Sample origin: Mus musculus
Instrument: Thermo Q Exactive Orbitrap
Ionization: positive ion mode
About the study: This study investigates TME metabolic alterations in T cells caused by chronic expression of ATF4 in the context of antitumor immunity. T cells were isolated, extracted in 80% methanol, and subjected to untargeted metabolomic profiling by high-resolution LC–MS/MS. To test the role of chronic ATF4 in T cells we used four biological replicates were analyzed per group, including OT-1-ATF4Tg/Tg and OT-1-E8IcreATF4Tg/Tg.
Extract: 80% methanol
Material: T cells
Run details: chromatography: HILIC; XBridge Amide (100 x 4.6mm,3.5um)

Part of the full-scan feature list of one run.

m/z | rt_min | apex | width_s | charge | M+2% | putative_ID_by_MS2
106.086 | 10.65 | 5.0e5 | 14 | 1 | - |
83.060 | 10.68 | 3.9e6 | 36 | - | - |
134.045 | 10.68 | 2.0e6 | 12 | - | - | C4H7NO4 [M+H]+
116.071 | 10.68 | 1.3e6 | 17 | - | - |
106.050 | 10.73 | 2.1e6 | 20 | 1 | - | C3H8NO3+
625.114 | 10.73 | 5.9e5 | 12 | 1 | 6 |
608.088 | 10.73 | 5.9e5 | 12 | 1 | 5 |
133.061 | 10.79 | 1.6e7 | 20 | 1 | 1 |
166.086 | 10.79 | 4.7e6 | 27 | - | - | C9H12NO2+
146.117 | 10.79 | 3.1e6 | 17 | 1 | - | C7H16NO2+
171.016 | 10.79 | 5.0e5 | 14 | 1 | 8 |
74.096 | 10.82 | 6.4e5 | 167 | - | - |
60.045 | 10.85 | 4.8e5 | 17 | - | - |
86.096 | 10.88 | 1.6e6 | 26 | - | - |
216.063 | 10.91 | 1.5e6 | 17 | 1 | - |
124.087 | 10.91 | 1.3e6 | 145 | - | - |
123.055 | 10.93 | 7.7e5 | 90 | - | - | C6H6N2O [M+H]+
105.042 | 10.93 | 5.5e5 | 59 | - | - |
176.103 | 10.96 | 4.9e5 | 19 | 1 | - | Citrulline, C6H13N3O3 [M+H]+
123.055 | 11.08 | 7.9e5 | 16 | - | - | C6H6N2O [M+H]+
166.086 | 11.11 | 4.5e6 | 14 | - | - | C9H11NO2 [M+H]+
171.149 | 11.11 | 1.0e6 | 10 | - | - |
146.081 | 11.11 | 9.8e5 | 266 | - | - |
125.071 | 11.11 | 8.3e5 | 109 | 1 | - |
105.042 | 11.11 | 5.5e5 | 22 | - | - |
83.060 | 11.16 | 3.4e6 | 9 | - | - |
79.990 | 11.22 | 1.8e6 | 80 | - | - |
146.165 | 11.25 | 1.3e7 | 34 | 1 | - | spermidine, C7H19N3 [M+H]+
150.058 | 11.25 | 1.1e6 | 7 | - | - | Methionine, C5H11NO2S [M+H]+
158.165 | 11.25 | 1.1e6 | 10 | - | - |
171.149 | 11.25 | 9.5e5 | 7 | - | - |
166.086 | 11.28 | 4.4e6 | 25 | - | - | C9H11NO2 [M+H]+
664.115 | 11.28 | 1.5e6 | 9 | 1 | 5 |
584.088 | 11.28 | 1.1e6 | 9 | 1 | 5 |
120.966 | 11.28 | 9.7e5 | 9 | - | - |
133.105 | 11.31 | 1.8e6 | 7 | - | - |
112.896 | 11.39 | 1.0e6 | 7 | - | - |
150.058 | 11.39 | 1.0e6 | 58 | - | - | Methionine, C5H11NO2S [M+H]+
137.943 | 11.39 | 9.6e5 | 7 | - | - |
94.930 | 11.42 | 4.8e6 | 8 | - | - |
83.060 | 11.42 | 3.5e6 | 30 | - | - |
116.071 | 11.42 | 1.2e6 | 10 | - | - |
212.043 | 11.45 | 5.6e5 | 10 | - | - | C4H11N3O5P+
79.990 | 11.53 | 1.3e7 | 5 | 1 | 10 |
123.055 | 11.53 | 1.1e6 | 20 | - | - | C6H6N2O [M+H]+
334.873 | 11.53 | 9.2e5 | 17 | 1 | 29 |
94.930 | 11.56 | 6.1e6 | 15 | - | - |
136.946 | 11.56 | 5.5e5 | 18 | - | - |
136.940 | 11.59 | 7.9e7 | 22 | 1 | 14 |
234.917 | 11.59 | 3.3e7 | 18 | 1 | 22 |
79.990 | 11.59 | 1.5e7 | 10 | 1 | 9 |
332.893 | 11.59 | 1.2e7 | 15 | 1 | 28 |
176.875 | 11.59 | 1.2e7 | 20 | 1 | 21 |
166.951 | 11.59 | 2.9e6 | 22 | 1 | 13 |
430.870 | 11.59 | 2.6e6 | 15 | 1 | 33 |
290.883 | 11.59 | 1.6e6 | 15 | 1 | 26 |
90.055 | 11.59 | 1.5e6 | 41 | - | - |
112.896 | 11.59 | 1.4e6 | 17 | - | - |
528.848 | 11.59 | 8.9e5 | 13 | 1 | 40 |
96.928 | 11.59 | 8.7e5 | 20 | - | - |
372.828 | 11.59 | 8.4e5 | 15 | 1 | 39 |
208.013 | 11.59 | 7.7e5 | 20 | - | - |
196.961 | 11.59 | 5.2e5 | 20 | - | - |
274.852 | 11.59 | 4.7e5 | 18 | - | - |
138.919 | 11.61 | 9.2e5 | 24 | - | - |
136.936 | 11.61 | 5.8e5 | 8 | - | - |
136.935 | 11.61 | 5.7e5 | 17 | - | - |
132.102 | 11.67 | 2.9e7 | 47 | - | - | C6H14NO2+
118.086 | 11.67 | 7.1e6 | 50 | - | - | C5H12NO2+
166.086 | 11.67 | 4.2e6 | 38 | - | - | C9H11NO2 [M+H]+
171.149 | 11.67 | 9.5e5 | 96 | - | - |
160.901 | 11.70 | 5.3e6 | 8 | - | - |
316.920 | 11.70 | 5.2e6 | 7 | 1 | 19 |
64.016 | 11.70 | 3.4e6 | 5 | - | - |
104.992 | 11.70 | 2.7e6 | 7 | - | - |
414.896 | 11.70 | 9.7e5 | 10 | 1 | 26 |
274.909 | 11.70 | 7.9e5 | 7 | - | - |
162.899 | 11.70 | 6.7e5 | 8 | - | - |
218.943 | 11.73 | 1.4e7 | 8 | 1 | 14 |
300.946 | 11.73 | 7.1e6 | 8 | 1 | 12 |
78.956 | 11.73 | 2.0e6 | 10 | - | - |
398.922 | 11.73 | 1.5e6 | 7 | - | - |
258.935 | 11.73 | 1.1e6 | 8 | - | - |
122.945 | 11.73 | 6.8e5 | 10 | - | - |
480.926 | 11.73 | 5.0e5 | 8 | - | - |
340.881 | 11.73 | 4.9e5 | 7 | - | - |
120.966 | 11.75 | 1.6e7 | 15 | 1 | 8 |
144.927 | 11.75 | 5.2e6 | 12 | - | - |
382.948 | 11.75 | 2.2e6 | 8 | 1 | 15 |
464.952 | 11.75 | 9.7e5 | 10 | 1 | 13 |
150.977 | 11.75 | 9.2e5 | 15 | - | - |
324.907 | 11.75 | 8.5e5 | 7 | - | - |
161.993 | 11.75 | 6.1e5 | 15 | - | - |
180.987 | 11.75 | 4.7e5 | 15 | - | - |
202.969 | 11.78 | 2.0e7 | 20 | 1 | 7 |
242.961 | 11.78 | 2.2e6 | 17 | 1 | 6 |
135.003 | 11.78 | 1.9e6 | 5 | - | - |
308.933 | 11.78 | 1.9e6 | 21 | 1 | 6 |
286.970 | 11.78 | 1.0e6 | 26 | 1 | - |
546.955 | 11.78 | 5.4e5 | 13 | - | - |
